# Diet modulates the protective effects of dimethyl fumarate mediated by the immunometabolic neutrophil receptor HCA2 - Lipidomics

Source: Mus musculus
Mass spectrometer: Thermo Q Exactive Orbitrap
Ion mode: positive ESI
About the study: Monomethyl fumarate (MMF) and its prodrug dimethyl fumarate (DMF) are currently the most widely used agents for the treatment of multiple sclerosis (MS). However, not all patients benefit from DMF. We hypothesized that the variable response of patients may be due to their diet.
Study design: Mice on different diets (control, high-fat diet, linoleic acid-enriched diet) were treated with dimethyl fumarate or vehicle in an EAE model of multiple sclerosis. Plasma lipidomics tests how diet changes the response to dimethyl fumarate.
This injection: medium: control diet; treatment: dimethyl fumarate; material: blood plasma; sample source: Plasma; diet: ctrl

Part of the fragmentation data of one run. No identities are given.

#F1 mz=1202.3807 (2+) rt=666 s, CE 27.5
  m/z (Th) norm. int.
---------------------
  184.0735        105
  465.2405         38
  603.5378        224
  604.5444        127
  625.5186       1000
  625.6209         64
  626.5228        567
  627.5264         71
  749.5125        558
  750.5178        374
  751.5165         67
  808.5869        725
  809.5891        474
  810.5887         73

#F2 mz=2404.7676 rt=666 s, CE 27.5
  m/z (Th) norm. int.
---------------------
  184.0740        478
  198.0901        170
  603.5363        337
  625.5182       1000
  633.1317        201
  649.5248        496
  749.5150        636
  773.5266        179
  796.8500        208
  808.5874        950
  832.5958        254
 1085.2416        182
 1624.5757        283
 1727.2841        207

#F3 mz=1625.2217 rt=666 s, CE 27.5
  m/z (Th) norm. int.
---------------------
  124.9997         37
  147.5338         20
  179.2481         22
  184.0739       1000
  185.0776        163
  186.0782         38
  198.9006         23
  228.3930         23
  267.5220         28
  471.9046         37
  805.4599         35

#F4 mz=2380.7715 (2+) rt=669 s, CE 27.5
  m/z (Th) norm. int.
---------------------
  603.5363        131
  604.5392         25
  625.5187        600
  626.5228        137
  749.5116        552
  750.5151        127
  786.6043         18
  800.6215         48
  808.5849       1000
  809.5887        265
  810.5917         26
 1594.1860        109
 1595.1819         64
 1596.1787         15

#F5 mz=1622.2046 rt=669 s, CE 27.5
  m/z (Th) norm. int.
---------------------
  125.0000         30
  146.9814         16
  184.0739       1000
  184.0978         16
  185.0767         25
  198.0906         14
  255.8843         16
  410.4165         14
 1167.5533         17
 1240.9946         17

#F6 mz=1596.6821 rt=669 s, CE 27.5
  m/z (Th) norm. int.
---------------------
  125.0002         28
  146.9822         60
  184.0740       1000
  198.0897         26
  603.5372         13
  625.5187         46
  626.5212         58
  627.5235         26
  749.5110         20
  750.5142         29
  786.6033         24
  808.5854         15
  809.5895         26
  810.5953         34

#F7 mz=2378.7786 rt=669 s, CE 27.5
  m/z (Th) norm. int.
---------------------
  184.0740       1000
  198.0895        223
  502.3302        319
  506.3652        229
  603.5393        142
  625.5179        220
  749.5103        155
  806.0761        123
  808.5827        229
  824.5531        140
 1198.3741        161
 1198.8781        177
 1199.3733        139
 1592.1581         97

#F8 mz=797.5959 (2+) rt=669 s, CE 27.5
  m/z (Th) norm. int.
---------------------
  124.9996         21
  141.2599         16
  184.0739       1000
  185.0774        150
  186.0786         21
  248.7591         17
  288.8009         19
  390.5943         21
  497.5971         23
  502.3269         25
  506.3650         32
  628.5457         50
  634.6556         23
  845.9759         31

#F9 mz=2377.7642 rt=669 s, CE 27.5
  m/z (Th) norm. int.
---------------------
  184.0739       1000
  198.0892        225
  502.3286        292
  506.3628        260
  603.5396        153
  625.5225        115
  749.5197         78
  786.6107         70
  805.5794        197
  808.5838        142
  824.5511         96
 1104.7917         64
 1198.3811        183
 1198.8755        112

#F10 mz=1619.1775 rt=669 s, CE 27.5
  m/z (Th) norm. int.
---------------------
  146.9817       1000
  184.0736        708
  185.5032        387
  201.7350        332
  202.3424        361
  232.8237        347
  243.7445        353
  259.8776        374
  381.0365        430
  547.2159        496
  649.5167        634
  650.5222        701
  750.5180        587
  787.0887        542

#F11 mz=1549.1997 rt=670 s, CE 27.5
  m/z (Th) norm. int.
---------------------
  124.9996         27
  142.9067         27
  182.2194         30
  184.0739       1000
  185.0770        129
  298.8892         46
  348.2001         48
  367.0796         46
  523.3423         51

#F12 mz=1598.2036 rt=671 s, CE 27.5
  m/z (Th) norm. int.
---------------------
  125.0002         28
  146.9821         10
  184.0739       1000
  185.0774         46
  198.0897         19
  786.6035         21
  812.6160         18

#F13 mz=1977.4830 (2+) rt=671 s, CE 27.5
  m/z (Th) norm. int.
---------------------
  603.5358        131
  625.5183        648
  626.5219        233
  749.5115        598
  750.5150        225
  786.6024        450
  787.6043        185
  808.5846       1000
  809.5880        485
  810.5907         87
 1572.2039         74
 1573.2057         63
 1594.1805         68
 1595.1786         80

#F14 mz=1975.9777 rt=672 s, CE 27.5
  m/z (Th) norm. int.
---------------------
  146.9822        129
  184.0739       1000
  198.0896         65
  502.3333         27
  603.5391        103
  625.5179        334
  626.5266         46
  749.5132        222
  750.5215         41
  786.6010         98
  808.5842        284
  809.5938         41
 1136.3162         18
 1852.4708         18

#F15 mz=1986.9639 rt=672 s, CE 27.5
  m/z (Th) norm. int.
---------------------
  146.9822        361
  184.0738        159
  198.0897        195
  502.3316        111
  503.3347         56
  506.3654        122
  507.3670         73
  603.5356        368
  625.5186       1000
  626.5219         97
  749.5108        787
  750.5093         58
  808.5846        800
  809.5881         72

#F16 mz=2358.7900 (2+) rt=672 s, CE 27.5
  m/z (Th) norm. int.
---------------------
  507.5870         12
  625.5209         22
  710.8538         12
  749.5167         12
  786.6025       1000
  787.6071        199
  800.6144         54
  969.6807         16
  975.0673         12
 1214.9581         17
 1572.1997        274
 1573.1969        140
 1574.2280         14
 2253.5051         12

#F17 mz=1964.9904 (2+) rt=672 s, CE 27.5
  m/z (Th) norm. int.
---------------------
  308.0681         15
  524.3746         25
  603.5405         13
  604.9647         10
  786.6027       1000
  787.6055        353
  788.6102         41
  800.6138         58
  801.6243         18
  969.6580         11
 1572.2004        237
 1572.6165         10
 1573.2006        161
 1574.1968         37

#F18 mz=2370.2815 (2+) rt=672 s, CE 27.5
  m/z (Th) norm. int.
---------------------
  603.5360         80
  625.5185        454
  626.5217        150
  749.5115        481
  750.5154        151
  786.6034        367
  787.6047        167
  800.6174         74
  808.5850       1000
  809.5869        386
  810.5897         70
 1572.1984         87
 1594.1855        152
 1595.1891        112

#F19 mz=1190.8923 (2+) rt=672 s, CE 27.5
  m/z (Th) norm. int.
---------------------
  184.0739       1000
  185.0768         55
  502.3324         44
  603.5363         93
  625.5199        247
  626.5246         77
  749.5088        225
  750.5113         56
  786.6038         74
  787.6094         51
  808.5816        248
  809.5893         95
 1535.6921         38
 1619.4987         37

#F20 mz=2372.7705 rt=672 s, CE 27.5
  m/z (Th) norm. int.
---------------------
  184.0739       1000
  185.0775         69
  198.0897         35
  603.5406         29
  625.5178        108
  626.5228         82
  627.5302         25
  749.5126         91
  750.5179         48
  786.6035         52
  787.6063         37
  808.5865        109
  809.5884         81
  810.5867         43

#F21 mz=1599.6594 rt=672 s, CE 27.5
  m/z (Th) norm. int.
---------------------
  125.0002         31
  184.0739       1000
  185.0775         79
  186.0784         12
  198.0895         30
  502.3301         45
  506.3654         17
  786.6050         12
  787.6127         12
  813.6235         12

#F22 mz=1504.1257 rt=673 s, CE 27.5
  m/z (Th) norm. int.
---------------------
  118.6881         36
  120.8461         36
  125.0001         48
  159.2768         44
  161.9832         47
  184.0738       1000
  241.2069         47
  254.5331         41
  336.3274         46
  360.6542         47
  914.9777         46
 1017.8086         54
 1500.8813         53

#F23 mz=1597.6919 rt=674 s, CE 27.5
  m/z (Th) norm. int.
---------------------
  125.0002         29
  146.9822         54
  184.0739       1000
  185.0774         63
  198.0895         25
  625.5165         38
  626.5211         52
  627.5228         37
  749.5141         15
  750.5120         25
  751.5129         25
  809.5860         22
  810.5924         38
  811.5948         23

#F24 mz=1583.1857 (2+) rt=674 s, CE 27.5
  m/z (Th) norm. int.
---------------------
  502.3307        167
  506.3598         82
  603.5363        198
  604.5403        100
  625.5183        865
  626.5223        333
  749.5114        684
  750.5146        290
  786.6028        452
  787.6066        213
  808.5845       1000
  809.5876        485
  810.5920         75
 1573.1948         67

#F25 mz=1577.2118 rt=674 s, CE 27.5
  m/z (Th) norm. int.
---------------------
  125.0001         42
  146.9823         23
  184.0739       1000
  185.0775        239
  186.0782        138
  187.0815         22
  198.0896         15
  507.5182         16
  625.5225         27
  626.5255         35
  750.5163         17
  787.6089         12
  789.6154         24
  808.5998         20

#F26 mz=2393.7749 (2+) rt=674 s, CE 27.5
  m/z (Th) norm. int.
---------------------
  603.5356        130
  625.5190        716
  626.5223        241
  649.5235        124
  749.5109        570
  750.5129        204
  773.5143        119
  808.5852       1000
  809.5886        490
  810.5876        102
  832.5791        147
  833.5924         76
  834.6047         80
 1595.1810         63

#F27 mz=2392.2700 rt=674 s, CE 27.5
  m/z (Th) norm. int.
---------------------
  184.0739        507
  198.0897        151
  306.1570         66
  603.5368        242
  625.5184       1000
  626.5269        264
  627.5272        126
  649.5192        248
  749.5104        669
  750.5198        152
  808.5844        830
  809.5904        228
  832.5836        136
 1472.9755         99

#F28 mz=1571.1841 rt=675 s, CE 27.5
  m/z (Th) norm. int.
---------------------
  125.0002         24
  184.0739       1000
  198.0900         19
  786.6009         52

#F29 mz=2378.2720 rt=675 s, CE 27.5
  m/z (Th) norm. int.
---------------------
  184.0739       1000
  198.0892        286
  502.3330        342
  506.3633        257
  603.5364        130
  625.5175        289
  749.5095        152
  805.5781         98
  806.0782        154
  808.5924        252
  809.5901        148
  824.5542        160
 1198.8873        140
 1199.3724        100

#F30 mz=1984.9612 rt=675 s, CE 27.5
  m/z (Th) norm. int.
---------------------
  184.0738       1000
  198.0897        470
  502.3297        917
  503.3372        167
  506.3637        700
  603.5365        440
  765.4825        208
  805.5806        216
  806.0851        294
  820.5120        166
  824.5543        390
 1108.8184        243
 1198.3795        302
 1198.8810        401

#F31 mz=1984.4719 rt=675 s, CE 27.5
  m/z (Th) norm. int.
---------------------
  184.0741       1000
  198.0895        185
  502.3302        493
  506.3651        345
  594.2257        132
  663.4454        136
  805.5828        179
  808.5861        153
  824.5485        197
  979.4478        135
 1104.7679        148
 1198.3776        279
 1198.8696        175
 1779.6375        156

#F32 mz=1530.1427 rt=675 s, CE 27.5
  m/z (Th) norm. int.
---------------------
  184.0739       1000
  257.7090         25
  259.1053         28
  549.9178         32
  620.2014         34
  786.5895         40
  792.5799         29

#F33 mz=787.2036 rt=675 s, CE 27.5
  m/z (Th) norm. int.
---------------------
   86.0967         40
   91.9524         11
  125.0001         13
  184.0740       1000
  185.0774         16

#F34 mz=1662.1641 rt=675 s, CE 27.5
  m/z (Th) norm. int.
---------------------
  120.9562        150
  128.9938        164
  146.9819        614
  160.6661        168
  172.0941        180
  262.2943        219
  555.7669        311
  566.7485        288
  603.5381        545
  625.5181        805
  749.5127        490
  808.5882       1000
  977.4981        309
 1216.7628        302

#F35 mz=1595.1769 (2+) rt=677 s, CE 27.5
  m/z (Th) norm. int.
---------------------
  465.2385         34
  603.5367        218
  604.5390        101
  625.5188       1000
  626.5220        498
  627.5311         25
  749.5119        777
  750.5149        441
  751.5142         22
  800.6244         25
  808.5853        989
  809.5884        630
  810.5850         36
 1595.1794         40

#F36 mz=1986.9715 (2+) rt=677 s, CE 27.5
  m/z (Th) norm. int.
---------------------
  465.2389         24
  603.5366        148
  604.5406         45
  625.5185        730
  626.5216        176
  749.5117        601
  750.5147        177
  751.5157         17
  800.6181         39
  808.5850       1000
  809.5881        298
  810.5889         35
 1594.1793         68
 1595.1750         45

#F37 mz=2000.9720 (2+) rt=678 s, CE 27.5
  m/z (Th) norm. int.
---------------------
  603.5348        161
  625.5193        689
  626.5233        330
  649.5164        159
  650.5191         83
  749.5121        661
  750.5159        244
  773.5154         95
  808.5856       1000
  809.5892        496
  810.5801        108
  832.5859        181
  833.5902         89
  834.6068        102

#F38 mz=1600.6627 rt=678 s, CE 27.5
  m/z (Th) norm. int.
---------------------
  125.0001         28
  146.9823         18
  184.0739       1000
  185.0775        118
  186.0790         33
  198.0895         28
  389.8327         16
  502.3318         47
  503.3352         18
  506.3663         18
  507.5452         25
  625.5203         16
  813.6293         16
 1594.4657         20

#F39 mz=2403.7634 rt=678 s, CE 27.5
  m/z (Th) norm. int.
---------------------
  505.3854         52
  625.5191        286
  626.5233        153
  749.5140        428
  750.5182        134
  808.5844       1000
  809.5873        340
  810.5953        151
 1383.8793         80
 1594.1805        156

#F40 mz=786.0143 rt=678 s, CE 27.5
  m/z (Th) norm. int.
---------------------
   86.0966         38
  125.0001         12
  184.0740       1000

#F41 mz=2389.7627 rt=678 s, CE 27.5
  m/z (Th) norm. int.
---------------------
  168.7141         68
  184.0740        814
  291.2780        108
  352.0543         97
  378.9459        124
  603.5347        196
  625.5188       1000
  626.5258        334
  627.5186        162
  749.5186        500
  808.5872        642
  809.5870        200
  810.5984        121
 2016.5933        187

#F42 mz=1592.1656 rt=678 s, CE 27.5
  m/z (Th) norm. int.
---------------------
  119.7859         77
  121.5994         77
  125.9027         84
  146.9815        171
  151.2139         88
  170.2636        118
  184.0737       1000
  198.0903        118
  321.8819        147
  438.9329        163
  502.3349        291
  544.9411        147
  662.5209        151
  834.9247        200

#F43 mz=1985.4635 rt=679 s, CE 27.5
  m/z (Th) norm. int.
---------------------
  146.9818        333
  184.0740       1000
  198.0895        350
  316.6515        156
  502.3312        637
  506.3608        360
  603.5399        247
  625.5193        590
  663.9509        187
  674.3343        193
  808.5920        333
  824.5496        186
 1198.8773        282
 1443.1837        228

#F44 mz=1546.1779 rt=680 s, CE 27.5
  m/z (Th) norm. int.
---------------------
  124.9996         35
  184.0740       1000
  184.0978         19
  198.0899         15
  291.3549         11
  325.6693         12
  786.6033         25
 1412.8901         16

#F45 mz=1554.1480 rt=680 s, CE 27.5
  m/z (Th) norm. int.
---------------------
  125.0003         28
  184.0740       1000
  786.6024         50

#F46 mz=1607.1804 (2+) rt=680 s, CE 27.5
  m/z (Th) norm. int.
---------------------
  603.5370        164
  604.5459         90
  625.5207        866
  626.5233        321
  649.5143        374
  650.5363        137
  749.5130        725
  750.5278        252
  773.5142        262
  808.5852       1000
  809.5837        379
  832.5957        201
  833.5988        172
  984.3892         87

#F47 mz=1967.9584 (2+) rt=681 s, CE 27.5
  m/z (Th) norm. int.
---------------------
  603.5375        165
  625.5182        641
  626.5219        164
  749.5110        438
  750.5154        127
  786.6016        402
  787.6007        342
  788.6138         65
  808.5840       1000
  809.5911        256
 1572.1934         69
 1594.1604         86
 1595.1714         77
 1728.0886         73

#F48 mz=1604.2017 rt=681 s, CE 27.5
  m/z (Th) norm. int.
---------------------
  124.9997         23
  146.9820         83
  165.5200         25
  184.0739       1000
  410.3459         32
  472.7229         31
  625.5195         76
  626.5278         66
  627.5316         40
  631.2739         34
  808.5892         48
  809.5955         35
  844.9424         43
  921.2910         38

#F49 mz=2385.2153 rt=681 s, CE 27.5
  m/z (Th) norm. int.
---------------------
  184.0737        403
  198.0901        132
  603.5380        231
  604.5396        148
  625.5186       1000
  626.5218        599
  627.5284        109
  749.5126        663
  750.5143        362
  751.5192        103
  808.5858        650
  809.5885        459
  810.5950        165
  812.5206        102

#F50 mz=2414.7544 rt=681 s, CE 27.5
  m/z (Th) norm. int.
---------------------
  184.0730        204
  330.7676         91
  400.1741        109
  432.9111         95
  507.4834        146
  603.5406        366
  625.5196       1000
  626.5211        379
  749.5058        529
  750.5156        220
  808.5883        838
  809.5938        359
  810.5873        166
 1926.2362        110

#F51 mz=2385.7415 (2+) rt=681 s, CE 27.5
  m/z (Th) norm. int.
---------------------
  603.5394        167
  604.5403         73
  625.5181        715
  626.5220        381
  627.5256        129
  749.5115        683
  750.5165        365
  751.5221        110
  786.6063         85
  808.5845       1000
  809.5883        596
  810.5901        191
  812.5259        115
 1599.1080         87

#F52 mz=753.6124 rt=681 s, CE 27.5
  m/z (Th) norm. int.
---------------------
   57.0341         12
   57.0703         24
   71.0857         35
   85.1014         17
   86.0970         25
   91.9493        145
   91.9557         43
  184.0739       1000
  185.0776         22
  375.2952         17
  498.1248         15

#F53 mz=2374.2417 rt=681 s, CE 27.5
  m/z (Th) norm. int.
---------------------
  184.0740       1000
  507.3559         79
  507.4361        110
  603.5414        211
  604.5382         73
  625.5187        701
  626.5203        354
  627.5150        114
  749.5154        375
  750.5168        226
  808.5906        426
  809.5909        232
  810.5970        112
 1781.7361         70

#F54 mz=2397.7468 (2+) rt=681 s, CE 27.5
  m/z (Th) norm. int.
---------------------
  625.5187        826
  626.5268        464
  627.5348        178
  736.9255        108
  749.5153        657
  750.5109        427
  751.5144        150
  775.5334        112
  808.5856       1000
  809.5844        766
  810.5933        211
  834.6052        130
  959.4083        118
  985.0048        111

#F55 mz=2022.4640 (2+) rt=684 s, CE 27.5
  m/z (Th) norm. int.
---------------------
  603.5366        120
  625.5193        617
  626.5237        260
  749.5115        528
  750.5161        206
  751.5218         50
  800.6246         37
  808.5839       1000
  809.5895        418
  809.7238         44
  810.5947         85
  851.5274         37
 1594.1594         49
 2840.1292         38

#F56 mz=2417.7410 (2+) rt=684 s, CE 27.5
  m/z (Th) norm. int.
---------------------
  404.9050         68
  497.4520         90
  503.3440         76
  592.6705         90
  603.5374        127
  625.5198        684
  626.5244        240
  749.5122        468
  750.5162        179
  808.5830       1000
  809.5894        458
  810.5969        159
 1262.0353        103
 4389.6777        124

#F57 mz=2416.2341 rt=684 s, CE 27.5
  m/z (Th) norm. int.
---------------------
  603.5412        169
  625.5159        883
  626.5247        325
  643.2447        184
  687.5392        167
  749.5132        846
  750.5101        240
  808.5824       1000
  809.5907        440
  823.2276        184
  894.7236        165
 1347.4955        192
 1699.5728        186
 2203.5325        284

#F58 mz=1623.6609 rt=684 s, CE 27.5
  m/z (Th) norm. int.
---------------------
  125.0000         37
  146.9822        145
  184.0738       1000
  185.0777         75
  196.0157         21
  267.2272         23
  512.5326         29
  603.5360         46
  625.5199        186
  749.5228         82
  808.5886        110
  842.0510         31
 1445.8749         39
 1566.6740         38

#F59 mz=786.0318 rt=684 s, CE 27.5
  m/z (Th) norm. int.
---------------------
   86.0966         39
   91.9521         16
  125.0001         12
  184.0740       1000

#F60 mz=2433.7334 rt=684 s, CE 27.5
  m/z (Th) norm. int.
---------------------
  192.8860        234
  198.0895        274
  201.9194        239
  243.2261        271
  371.8419        292
  417.4281        337
  534.7434        353
  625.5198       1000
  626.5282        783
  749.5120        567
  808.5887        775
  809.6027        723
  810.5760        398
 1063.1115        368

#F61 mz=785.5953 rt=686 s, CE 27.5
  m/z (Th) norm. int.
---------------------
   57.0654         14
   60.0809         18
   86.0966         19
   91.9484         39
   92.0481         16
  106.9614         17
  125.0004         28
  184.0739       1000
  185.0778         35
  205.1113         18
  370.6876         19

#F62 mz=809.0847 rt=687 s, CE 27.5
  m/z (Th) norm. int.
---------------------
   71.0857         27
   81.0700         42
   86.0967        331
   91.9498         36
   95.0860         38
   97.1012         21
  146.9822       1000
  184.0744         35
  465.2382         37
  603.5361        155
  604.5400         33
  625.5184        445
  626.5212         71
  749.5137         98

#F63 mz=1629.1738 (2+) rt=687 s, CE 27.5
  m/z (Th) norm. int.
---------------------
  361.1054         60
  603.5369         97
  604.5425         79
  625.5193        752
  626.5248        290
  749.5116        673
  750.5158        285
  808.5839       1000
  809.5898        421
 1346.1415         63
 1413.0254         75
 1595.1699         97
 1696.1873         67
 1896.4784         77

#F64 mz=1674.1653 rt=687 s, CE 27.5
  m/z (Th) norm. int.
---------------------
  146.9819        611
  153.3963        176
  184.0738        304
  196.5528        214
  201.9135        248
  205.0167        217
  216.1674        214
  285.2198        290
  625.5229       1000
  749.5156        619
  750.5224        474
  808.5895        752
  926.9402        368

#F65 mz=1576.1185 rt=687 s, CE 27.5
  m/z (Th) norm. int.
---------------------
  146.9819        141
  184.0739       1000
  185.0771        168
  186.0783         85
  198.0910         28
  324.5896         31
  503.9145         32
  603.5341         54
  607.1435         38
  625.5181        284
  749.5173        148
  808.5889         99
 1176.3674         40
 1184.7407         45

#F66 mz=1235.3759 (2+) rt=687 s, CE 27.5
  m/z (Th) norm. int.
---------------------
  219.6692         42
  227.3540         46
  281.9699         47
  438.3637         55
  565.3352         51
  603.5403        161
  625.5198        892
  626.5236         99
  669.7686         78
  749.5147        640
  808.5845       1000
  809.5968        104
 1780.0935         75
 1875.8982         75

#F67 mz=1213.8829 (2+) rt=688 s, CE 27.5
  m/z (Th) norm. int.
---------------------
  275.9227         75
  372.4217         70
  603.5390        273
  625.5208        811
  626.5244        356
  649.5191        600
  650.5246        193
  749.5118        775
  750.5305        228
  773.5152        260
  808.5875       1000
  809.5876        172
  832.5983        382
 1112.2019        103

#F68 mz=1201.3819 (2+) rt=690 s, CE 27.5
  m/z (Th) norm. int.
---------------------
  198.0900         21
  336.3527         16
  465.2397         44
  603.5361        200
  604.5378         79
  625.5182       1000
  626.5233        278
  725.6260         23
  749.5117        709
  750.5147        204
  808.5847        718
  808.7372         33
  809.5882        235
 1664.6926         24

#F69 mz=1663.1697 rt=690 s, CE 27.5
  m/z (Th) norm. int.
---------------------
  146.9821        750
  465.2402        117
  565.7115        123
  603.5375        356
  604.5402        136
  625.5187       1000
  626.5219        612
  637.3367        117
  749.5109        760
  750.5086        435
  808.5861        491
  809.5916        534
 1282.5665        132
 1316.6747        127

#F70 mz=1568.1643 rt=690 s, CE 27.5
  m/z (Th) norm. int.
---------------------
  118.5192        158
  146.9815        870
  184.0734       1000
  194.7720        169
  221.7194        186
  246.8896        219
  269.1895        202
  329.5918        251
  536.3696        235
  625.5219        847
  626.5236        364
  749.7363        319
  808.5914        315
 1559.3412        354

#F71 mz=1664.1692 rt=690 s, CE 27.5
  m/z (Th) norm. int.
---------------------
  146.9820        790
  625.5178       1000
  626.4283        193
  626.5171        802
  627.5222        252
  649.5106        223
  682.9872        221
  749.5126        465
  750.5173        491
  808.5895        719
  809.5903        662
  958.9373        231
 1184.7205        216
 1361.8223        255

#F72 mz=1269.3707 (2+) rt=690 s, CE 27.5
  m/z (Th) norm. int.
---------------------
  209.0060         68
  469.6159        106
  603.5364        192
  625.5178        919
  626.5247        180
  749.5155        583
  750.5145        196
  808.5864       1000
  809.5893        291
  811.8432        148
  951.4859        115
 1060.4470        112
 1236.9340        119
 1594.1670        117

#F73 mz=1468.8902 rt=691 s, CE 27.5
  m/z (Th) norm. int.
---------------------
  138.0560        243
  145.8790        238
  146.9821        256
  186.0767        262
  204.0877       1000
  250.2537        749
  275.9186        222
  290.0869        291
  385.9641        225
  395.7475        217
  620.3579        233
 1130.5612        285
 1192.8894        266
 1293.1337        264

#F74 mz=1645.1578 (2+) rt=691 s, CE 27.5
  m/z (Th) norm. int.
---------------------
  229.0722        168
  247.5022        191
  252.7045        203
  441.4331        246
  603.5338        266
  625.5185        812
  626.5237        439
  740.2643        297
  749.5062        510
  808.5854       1000
  809.5861        653
 1062.5652        324
 1970.9528        335
 3017.8535        342

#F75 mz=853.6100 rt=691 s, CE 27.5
  m/z (Th) norm. int.
---------------------
   61.1664        176
   91.9496       1000
  100.5559        237
  116.6130        224
  130.5397        275
  176.2742        271
  184.0748        262
  203.6382        277
  513.4757        294

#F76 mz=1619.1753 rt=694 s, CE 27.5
  m/z (Th) norm. int.
---------------------
  146.9822       1000
  184.0740        205
  603.5420        224
  625.5189        835
  626.5231        504
  630.4128        198
  649.5255        565
  650.5233        244
  749.5219        298
  750.5156        401
  808.5881        560
  809.5881        422
  948.9253        188
 1129.8120        215

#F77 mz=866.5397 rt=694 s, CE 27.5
  m/z (Th) norm. int.
---------------------
   82.0842        103
   86.0968        346
   91.9509        474
   95.0224        108
  146.9823       1000
  184.0739        274
  258.1058        121
  320.7834        128
  447.7546        115
  603.0267        113
  603.5350        181
  625.5167        959
  749.5110        288
  808.5845        283

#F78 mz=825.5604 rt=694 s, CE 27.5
  m/z (Th) norm. int.
---------------------
   86.0967         57
   91.9497         15
  125.0002         12
  162.9563         36
  184.0740       1000
  185.0776        129

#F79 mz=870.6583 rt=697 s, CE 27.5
  m/z (Th) norm. int.
---------------------
   81.0705         15
   86.0967        145
   91.9493         41
  104.1076         22
  124.9999         17
  146.9822        250
  184.0739       1000
  404.9739         14
  513.2388         16
  665.5502         38
  687.4210         24
  687.5345        373
  788.5150         42
  811.5316         64

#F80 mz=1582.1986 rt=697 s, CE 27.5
  m/z (Th) norm. int.
---------------------
  122.5672         34
  146.9818        178
  184.0740       1000
  192.1667         59
  231.9500         40
  275.6328         44
  306.6548         57
  591.5318         58
  603.5394         72
  625.5205        207
  749.5172        111
  802.4063         65
  808.5867        145
 1203.2644         73

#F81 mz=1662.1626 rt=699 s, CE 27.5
  m/z (Th) norm. int.
---------------------
  143.4321        156
  146.9824        357
  166.8386        165
  171.9853        149
  181.4399        172
  184.0740       1000
  194.6822        161
  201.9236        198
  212.1448        181
  522.4443        253
  562.3428        272
  625.5140        521
  632.5828        276
  808.5930        565

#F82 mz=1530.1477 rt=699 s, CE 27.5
  m/z (Th) norm. int.
---------------------
  108.8616         12
  125.0004         38
  146.9828         24
  184.0740       1000
  212.8264         12
  232.0210         12
  786.6005         47
  924.9879         14

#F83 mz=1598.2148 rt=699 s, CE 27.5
  m/z (Th) norm. int.
---------------------
  125.0001         38
  146.9822         42
  184.0739       1000
  185.0773         73
  519.9518         15
  611.2451         16
  625.5261         28
  651.5313         22
  654.7926         16
  675.7078         18
  749.5326         17
  808.5888         20
  812.6304         24
 1024.4344         22

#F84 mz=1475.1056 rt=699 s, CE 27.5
  m/z (Th) norm. int.
---------------------
  146.9823        669
  232.1780        119
  317.1679        143
  334.9861        127
  603.5369        242
  608.8075        147
  625.5195       1000
  651.5302        149
  735.9752        195
  749.5103        438
  775.5327        168
  808.5749        319
 1375.1143        169
 1470.3702        150

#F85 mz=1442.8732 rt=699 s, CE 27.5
  m/z (Th) norm. int.
---------------------
  126.0556        286
  144.0660        148
  146.9830        127
  186.0766        534
  204.0872       1000
  230.9517        120
  250.2544        575
  264.2708        248
  290.0881        152
  531.8597        123
  590.5915        163
  652.8119        145

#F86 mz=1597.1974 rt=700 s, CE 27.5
  m/z (Th) norm. int.
---------------------
  146.9816        248
  167.1153         61
  176.5921         66
  184.0738       1000
  208.8536         76
  223.1455         64
  260.0052         64
  263.0140         62
  308.2451         72
  625.5178        144
  626.5223        109
  719.0189         99
  808.5842        113
  900.2037        108

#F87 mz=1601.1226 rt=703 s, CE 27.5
  m/z (Th) norm. int.
---------------------
  124.9999         37
  146.9823        185
  184.0739       1000
  185.0782        127
  564.8203         27
  629.5509         46
  630.5529         43
  651.5353        262
  652.5400        154
  775.5302         84
  776.5254         71
  788.5191         34
  834.6044         57
  835.6117         47

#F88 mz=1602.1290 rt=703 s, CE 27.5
  m/z (Th) norm. int.
---------------------
  146.9820        290
  184.0739       1000
  185.0775        131
  651.5377        318
  652.5405        246
  653.5460        110
  675.5347        260
  775.5225        110
  776.5293        156
  777.5357         92
  799.5342         86
  819.2933         78
  834.6019        116
  835.6123        107

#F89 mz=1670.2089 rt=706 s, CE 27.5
  m/z (Th) norm. int.
---------------------
  146.9821        438
  184.0740         63
  275.3798         69
  629.5505        201
  648.4429         89
  651.5339       1000
  653.5494        149
  675.5356        803
  775.5287        260
  799.5308        213
  834.6060        302
  835.6095         79
  858.6006        186
 1486.6488         77

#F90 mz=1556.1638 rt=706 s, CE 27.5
  m/z (Th) norm. int.
---------------------
  114.6487         10
  124.9997         25
  146.9819         26
  167.6508         11
  172.8417         12
  184.0740       1000
  184.0984         17
  323.3249         15
  394.5498         15
  623.8615         17
  651.9122         18
  808.6110         21
  812.6209         34

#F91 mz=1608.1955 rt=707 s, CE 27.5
  m/z (Th) norm. int.
---------------------
  146.9819        466
  184.0739       1000
  591.5432         93
  613.5190        300
  629.5490        119
  651.5343        620
  737.5146        196
  749.5241         99
  775.5273        326
  796.5873        317
  803.8271         87
  834.6046        277
  917.2652         81
 1090.4159         90
